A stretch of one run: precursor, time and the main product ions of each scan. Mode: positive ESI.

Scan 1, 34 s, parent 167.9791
79.053 7
84.958 6
89.059 13
105.042 7
125.983 5
126.990 5
133.080 6
143.995 7
148.094 7
149.965 11
151.095 100
152.096 14
162.011 9
167.978 6

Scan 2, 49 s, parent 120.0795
118.088 5
120.080 100

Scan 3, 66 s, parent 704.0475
80.947 6
90.961 10
344.982 13
393.873 6
396.844 9
434.023 11
448.289 5
467.977 8
555.112 10
565.127 7
584.861 13
602.574 5
622.031 5
644.014 100
645.015 15
645.886 6
667.631 6

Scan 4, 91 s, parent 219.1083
81.068 72
125.987 48
143.991 46
154.932 40
168.919 42
176.945 72
194.940 100
200.086 46
212.939 62
217.105 96

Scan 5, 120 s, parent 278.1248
158.083 42
159.103 72
201.080 43
210.986 42
233.084 37
236.951 28
241.146 35
243.014 42
252.968 28
259.113 100
260.121 57
278.125 42

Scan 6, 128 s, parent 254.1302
87.044 4
89.058 24
103.038 18
121.084 11
131.066 3
133.085 34
151.093 4
177.112 4
207.122 16
219.086 3
235.114 4
239.148 100

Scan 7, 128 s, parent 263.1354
136.929 3
138.067 3
222.080 4
261.129 100
263.137 34

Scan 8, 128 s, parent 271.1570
87.044 5
89.058 22
103.037 38
105.042 4
121.087 15
131.070 15
133.085 21
192.094 3
195.122 3
207.124 25
208.127 6
235.116 29
239.151 6
253.126 100
254.127 11
255.097 4

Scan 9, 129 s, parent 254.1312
87.043 4
89.060 20
103.037 21
121.087 7
131.068 7
133.085 38
151.095 6
177.111 7
207.122 10
235.121 4
239.148 100

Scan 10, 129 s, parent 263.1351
186.929 3
235.058 3
256.940 3
261.129 100
263.133 40

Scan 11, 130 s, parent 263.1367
129.067 5
182.070 4
186.984 4
205.084 3
206.950 4
261.128 100
263.135 38

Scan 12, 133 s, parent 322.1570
131.086 3
134.058 3
157.021 3
168.117 5
175.091 4
231.108 4
277.087 6
303.142 100
304.142 11
320.204 3
322.155 22

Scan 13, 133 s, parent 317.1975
87.044 69
88.046 17
91.044 7
113.057 5
131.068 21
158.135 8
172.087 5
174.890 5
175.094 41
176.105 7
191.962 9
219.123 12
239.150 7
241.184 6
263.110 5
263.149 100
264.152 10
279.207 5

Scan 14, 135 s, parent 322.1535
174.991 4
201.089 9
205.091 5
208.107 6
257.146 3
280.108 5
303.143 100
304.146 21
317.105 4
320.076 4
322.156 30

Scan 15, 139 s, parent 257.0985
133.084 7
135.111 8
144.033 5
173.074 10
174.092 7
180.990 8
198.143 6
198.961 7
203.012 11
210.921 10
223.967 9
229.189 8
234.934 5
239.149 17
257.101 100

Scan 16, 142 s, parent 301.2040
89.059 24
133.085 31
134.088 3
177.110 15
195.122 4
283.174 100
284.179 13

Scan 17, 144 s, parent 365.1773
90.967 7
133.015 10
204.935 7
210.088 8
263.895 7
277.135 8
319.066 11
321.115 13
341.032 10
346.177 8
347.166 44
348.167 14
350.169 8
359.249 8
360.982 9
363.165 15
363.255 9
365.176 100

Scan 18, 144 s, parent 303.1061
89.060 10
90.058 11
134.091 14
149.016 15
158.087 17
162.974 11
172.866 13
187.026 11
213.051 12
218.013 15
259.080 13
260.985 15
275.038 12
284.185 14
285.130 15
294.178 13
301.240 15
303.103 100

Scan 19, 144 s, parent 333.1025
140.059 37
158.120 34
160.079 34
179.036 34
211.056 29
215.134 45
227.184 48
240.998 35
248.895 31
255.205 42
275.104 100
296.177 48
303.137 29
304.147 34
318.127 42
331.095 60

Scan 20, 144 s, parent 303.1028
135.115 4
157.100 3
163.023 4
176.929 4
203.056 3
205.106 3
207.028 5
219.104 3
240.093 4
259.897 3
260.079 4
283.110 4
284.085 6
285.055 4
290.046 4
303.104 100

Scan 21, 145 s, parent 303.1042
86.093 4
99.987 6
152.996 4
163.033 5
175.038 4
178.943 5
189.043 3
190.000 4
230.070 5
231.092 3
232.085 5
239.030 4
244.016 3
256.944 7
267.225 4
297.055 3
303.104 100

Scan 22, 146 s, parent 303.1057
86.069 7
133.097 5
169.077 6
175.995 9
199.172 10
221.016 5
230.072 4
231.083 5
239.031 5
247.087 5
259.072 6
260.170 3
281.053 4
284.099 4
286.123 5
303.107 100

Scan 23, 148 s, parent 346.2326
89.059 28
133.084 40
134.088 4
177.111 15
221.137 4
239.146 3
283.171 3
327.201 100
328.203 26
329.207 6
344.225 4

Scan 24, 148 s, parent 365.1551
84.078 4
319.133 6
363.161 100
365.157 28

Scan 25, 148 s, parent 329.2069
89.059 85
90.061 5
133.085 100
134.088 8
175.094 3
177.111 40
178.117 5
195.121 4
221.137 6
239.151 5
240.155 5
283.174 11
327.200 81

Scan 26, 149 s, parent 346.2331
89.059 29
133.085 36
134.089 4
177.111 16
221.137 4
239.148 3
327.200 100
328.204 26
329.207 4
344.227 8

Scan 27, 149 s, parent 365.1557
305.159 10
363.160 100
365.158 47

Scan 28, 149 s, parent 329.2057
87.043 3
89.059 100
90.062 5
131.069 3
133.085 90
134.088 7
177.110 41
178.114 6
221.136 8
239.148 5
283.176 7
327.200 98

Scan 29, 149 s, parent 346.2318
89.059 34
133.085 38
134.087 3
177.111 18
221.138 6
239.147 3
283.174 3
327.200 100
328.204 29
329.205 6
344.228 7

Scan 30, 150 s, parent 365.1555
305.158 9
363.162 100
365.159 19

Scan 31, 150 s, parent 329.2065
89.059 87
90.063 7
131.068 5
133.085 100
134.092 6
177.112 45
178.113 5
221.136 7
239.148 7
283.174 8
327.200 96
329.209 6

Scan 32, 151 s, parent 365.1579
305.157 12
306.161 4
363.161 100

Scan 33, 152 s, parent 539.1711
135.017 6
149.022 10
155.121 10
161.094 7
239.083 7
243.101 7
311.125 7
321.207 8
359.984 7
391.197 8
393.189 6
419.218 15
421.238 8
431.970 7
439.247 10
448.831 11
485.133 7
539.173 100

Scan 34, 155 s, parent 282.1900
87.043 6
89.056 17
103.075 13
109.098 9
133.083 23
137.130 9
177.110 36
178.115 29
182.064 9
195.068 7
195.169 11
207.119 16
208.127 7
239.122 6
261.066 7
265.161 8
266.208 8
282.187 100

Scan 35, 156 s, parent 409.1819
407.188 100
409.183 35

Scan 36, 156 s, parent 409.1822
407.188 100
409.184 77

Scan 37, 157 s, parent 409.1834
349.181 10
407.187 100
409.186 23

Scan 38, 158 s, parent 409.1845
349.182 13
407.189 100
409.187 9

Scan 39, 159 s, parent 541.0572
156.011 69
157.013 7
271.031 100
272.033 13
273.030 13

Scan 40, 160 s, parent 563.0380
292.977 5
293.013 100
294.014 13
295.008 13
311.022 4
481.262 6

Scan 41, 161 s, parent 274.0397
92.049 33
93.058 9
94.057 14
108.043 50
109.046 23
110.054 9
116.025 16
118.024 14
156.010 69
157.014 84
158.008 100
159.012 16
179.968 9
183.033 8
216.115 10
258.157 14
271.032 11
272.053 10

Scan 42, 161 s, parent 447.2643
87.043 13
89.057 20
103.041 36
121.087 10
126.101 9
133.086 81
147.065 25
175.091 16
177.112 38
235.121 15
271.034 12
341.180 12
367.200 12
393.998 11
411.219 100
412.223 17
429.236 31
447.262 50

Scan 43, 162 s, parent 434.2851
89.059 31
133.085 38
177.112 17
221.138 7
265.164 4
327.201 3
371.226 3
415.253 100
416.257 23
417.258 6
432.280 33

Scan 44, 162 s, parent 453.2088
451.215 100
453.210 98

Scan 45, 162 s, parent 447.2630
89.059 50
103.037 47
103.076 15
131.066 12
133.085 41
147.064 22
163.096 15
175.092 15
177.111 22
191.090 19
235.118 12
371.232 9
407.190 10
411.222 80
412.216 21
429.231 100
430.236 28
447.267 30

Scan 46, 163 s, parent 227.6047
138.041 11
139.050 36
140.819 10
146.017 13
148.056 15
154.067 10
154.940 11
161.066 21
163.022 17
167.024 21
174.069 12
175.073 17
183.078 10
185.067 14
199.081 10
204.998 10
205.090 100
219.873 13

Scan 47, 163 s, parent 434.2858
89.059 30
133.085 36
177.111 19
221.137 6
327.200 3
371.227 3
415.254 100
416.257 25
417.260 5
432.280 33

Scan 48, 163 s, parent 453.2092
393.209 5
451.214 100
453.210 61

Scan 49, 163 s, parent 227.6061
115.004 15
148.048 20
161.062 56
163.025 67
163.942 18
181.038 29
182.072 19
183.075 76
189.045 12
196.083 20
205.089 100
207.056 77
215.091 19

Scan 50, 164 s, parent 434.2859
89.059 32
133.085 37
177.111 20
221.137 7
415.253 100
416.257 25
417.261 6
432.280 33

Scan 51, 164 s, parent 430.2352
87.043 3
89.059 38
133.085 38
177.111 19
221.137 4
415.253 100
416.256 13

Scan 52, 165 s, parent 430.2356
89.059 29
103.038 5
133.085 32
177.111 15
221.137 5
327.202 3
415.253 100
416.258 10

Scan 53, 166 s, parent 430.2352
87.042 5
89.059 56
103.038 17
133.085 52
134.088 4
147.066 7
177.110 20
221.137 8
265.167 3
309.189 4
371.228 4
415.253 100
416.261 17

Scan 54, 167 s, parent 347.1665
129.067 4
140.850 3
147.043 3
153.032 3
210.088 6
243.014 3
245.056 4
249.147 3
287.109 5
293.212 3
299.229 3
304.089 3
318.081 4
338.679 4
345.098 3
345.150 10
345.209 3
347.164 100

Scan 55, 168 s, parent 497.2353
495.240 100
497.236 93

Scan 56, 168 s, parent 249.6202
82.940 9
121.027 10
126.044 9
135.126 10
139.048 9
152.060 9
161.064 9
163.028 15
167.947 9
183.076 21
184.087 12
189.045 10
205.091 36
206.088 10
207.052 15
218.071 9
227.103 100
233.069 22

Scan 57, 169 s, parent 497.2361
437.231 4
495.241 100
497.236 80

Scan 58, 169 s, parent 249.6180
114.086 12
139.051 24
145.013 14
149.040 12
161.062 31
163.029 15
181.039 13
183.075 26
189.043 34
193.136 13
196.086 18
196.127 14
205.089 52
207.054 28
226.849 15
227.105 100
228.112 13
233.066 36

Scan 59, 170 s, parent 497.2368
437.235 9
438.236 4
495.242 100
497.238 24

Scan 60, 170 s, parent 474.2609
87.043 3
89.059 41
133.085 42
177.111 19
221.137 6
415.255 4
459.280 100
460.282 14

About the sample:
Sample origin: Homo sapiens
Mass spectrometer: maXis impact HD
Extract: 90% ethanol-water
Method: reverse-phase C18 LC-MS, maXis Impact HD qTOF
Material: stool (fecal swab)
Dataset: American Gut Phase 1 - Metabolomics
Keywords: human, stool, fecal, metabolome
MassIVE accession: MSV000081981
